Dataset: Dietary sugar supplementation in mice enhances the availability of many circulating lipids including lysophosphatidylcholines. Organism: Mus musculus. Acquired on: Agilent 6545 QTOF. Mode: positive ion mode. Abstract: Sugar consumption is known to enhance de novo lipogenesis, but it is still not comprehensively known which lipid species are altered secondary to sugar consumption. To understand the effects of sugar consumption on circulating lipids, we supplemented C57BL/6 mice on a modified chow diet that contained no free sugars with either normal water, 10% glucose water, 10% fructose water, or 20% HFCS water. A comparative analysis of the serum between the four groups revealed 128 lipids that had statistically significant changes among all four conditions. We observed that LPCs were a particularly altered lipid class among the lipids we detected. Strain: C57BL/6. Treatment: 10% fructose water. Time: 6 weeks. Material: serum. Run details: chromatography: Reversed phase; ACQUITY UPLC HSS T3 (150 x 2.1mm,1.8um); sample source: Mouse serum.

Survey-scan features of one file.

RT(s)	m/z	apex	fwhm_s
768	181.2	4.5e2	5
769	422.3	4.0e2	4
769	153.1	7.4e2	7
769	255.3	7.3e2	6
769	536.4	6.3e2	6
769	167.1	5.0e2	7
770	195.2	4.6e2	4
770	251.2	4.4e2	5
770	716.4	3.4e2	7
770	594.8	8.3e2	44
771	514.3	4.3e2	6
771	205.2	3.9e2	5
771	660.5	3.5e2	8
771	209.2	3.6e2	5
771	237.2	3.4e2	4
772	241.2	4.9e2	5
772	177.2	5.0e2	7
772	224.9	4.1e2	10
772	505.4	2.7e2	5
774	484.4	3.1e2	9
775	286.9	4.2e2	20
777	290.3	3.9e2	8
777	848.5	3.5e2	24
778	411.4	4.5e2	4
779	451.4	4.0e2	4
780	892.5	3.4e2	8
781	660.5	3.4e2	3
782	508.5	1.6e3	6
782	513.4	7.0e2	6
782	578.5	4.2e2	4
782	456.8	3.1e2	19
784	224.9	4.4e2	45
785	236.9	3.9e2	5
785	858.7	3.9e2	3
785	704.2	3.3e2	3
786	702.2	5.7e2	6
786	729.2	3.5e2	2
788	572.4	4.0e2	33
789	796.6	3.6e2	11
789	434.8	3.1e2	4
791	462.8	1.1e3	194
791	382.4	8.4e2	6
792	184.2	7.6e2	7
792	296.3	5.1e2	7
792	240.2	1.0e3	6
792	212.2	8.6e2	6
792	268.3	7.4e2	6
792	156.1	7.2e2	7
792	484.4	3.9e2	21
793	376.3	1.1e3	8
793	254.2	9.1e2	5
793	170.2	8.4e2	7
793	226.2	8.2e2	6
793	303.3	7.2e2	6
793	770.8	4.1e2	18
793	304.3	3.4e2	2
793	198.2	7.9e2	6
794	892.5	4.2e2	19
795	704.5	3.4e2	7
795	464.4	1.2e3	5
795	447.4	4.8e2	4
796	469.4	1.1e3	6
796	534.5	4.5e2	5
797	663.4	3.7e2	4
798	625.4	9.0e2	5
798	669.4	6.9e2	7
798	660.5	3.9e2	14
798	441.3	1.7e3	25
798	726.5	7.8e2	5
798	528.4	4.6e2	45
798	814.8	3.1e2	3
799	936.6	2.6e2	7
800	683.5	4.3e2	3
801	760.5	4.1e2	47
802	284.3	5.5e2	68
804	286.9	4.6e2	32
805	752.6	4.5e2	29
805	660.5	3.6e2	3
806	733.6	4.1e2	4
806	836.8	3.4e2	17
807	442.3	6.3e2	9
807	792.8	3.5e2	12
807	507.4	5.7e2	26
808	520.4	5.3e2	15
808	434.8	3.4e2	5
809	572.4	3.8e2	3
810	420.4	5.0e2	6
810	374.9	4.4e2	11
810	425.4	7.5e2	6
811	848.5	4.0e2	30
811	528.4	5.0e2	45
811	616.5	4.4e2	37
813	704.5	3.5e2	13
814	420.3	4.5e2	27
814	457.3	3.9e2	6
815	419.3	1.3e3	29
816	804.5	4.9e2	129
816	716.4	4.1e2	35
816	434.8	3.6e2	4
817	814.8	3.0e2	7
817	660.5	3.2e2	17
819	456.8	3.7e2	12
820	751.6	7.4e2	6
822	892.5	3.2e2	6
822	716.4	2.5e2	4
823	616.5	3.2e2	19
823	1394.8	7.8e2	6
824	1372.8	6.7e2	6
824	482.5	4.0e2	3
824	484.4	2.7e2	3
825	708.6	4.2e2	13
825	423.3	3.3e2	3
825	579.5	1.1e3	5
825	520.4	3.5e2	6
825	510.5	2.6e2	3
828	599.4	4.3e2	6
828	326.3	3.6e2	4
829	892.5	3.7e2	5
829	716.4	2.8e2	3
830	672.4	2.7e2	3
831	482.5	3.5e2	15
832	352.4	7.6e2	6
832	445.4	5.0e2	4
832	456.8	2.6e2	9
834	374.9	3.5e2	4
834	236.9	3.0e2	6
838	352.9	3.3e2	9
839	848.5	3.5e2	4
843	339.3	3.8e2	8
844	224.9	4.7e2	34
844	572.9	3.6e2	22
845	716.4	3.1e2	3
845	366.4	4.4e2	3
846	848.5	3.5e2	13
847	286.9	4.1e2	34
848	264.9	1.4e3	121
849	892.5	4.0e2	28
850	572.4	4.2e2	183
851	219.2	1.6e3	6
851	806.5	1.5e3	6
851	842.6	5.5e2	6
851	760.5	3.7e2	37
852	828.6	1.6e3	5
852	804.5	3.9e2	15
853	484.4	3.6e2	10
853	515.4	3.6e2	3
854	304.3	3.7e2	5
855	572.9	3.4e2	7
856	352.9	3.1e2	3
856	748.5	3.0e2	5
858	704.5	3.5e2	20
858	804.6	3.2e2	4
859	660.5	3.3e2	4
860	672.4	2.6e2	3
860	778.5	3.8e2	6
862	848.5	3.4e2	14
862	760.5	3.7e2	18
863	806.6	3.9e2	7
863	528.4	3.8e2	18
863	670.5	2.9e2	3
863	339.3	3.1e2	4
864	740.5	3.1e2	3
866	616.5	4.2e2	35
866	682.8	3.4e2	35
866	572.9	2.8e2	4
866	701.6	1.4e3	7
866	723.5	4.1e2	3
866	716.4	3.9e2	7
866	748.5	2.4e2	4
867	224.9	5.0e2	22
868	780.6	4.3e2	8
868	284.3	3.7e2	8
870	425.3	4.2e2	5
871	660.8	3.7e2	8
871	682.8	3.1e2	3
872	484.4	2.6e2	4
872	805.6	9.7e2	3
873	751.6	1.1e3	6
873	824.6	2.7e2	2
875	826.5	4.3e2	6
877	892.5	2.9e2	10
877	760.5	4.0e2	27
878	286.9	4.4e2	26
878	704.5	2.9e2	7
879	854.6	1.1e3	7
879	776.2	4.2e2	5
879	803.2	3.7e2	3
880	528.4	3.8e2	11
880	777.2	3.4e2	4
880	682.8	3.0e2	6
881	660.5	3.9e2	20
881	554.4	7.4e2	6
881	716.4	3.4e2	4
881	616.8	3.3e2	7
883	606.5	1.3e3	6
883	519.4	9.8e2	6
883	236.9	2.6e2	4
884	541.4	8.3e2	7
884	620.5	6.9e2	5
884	501.4	5.0e2	3
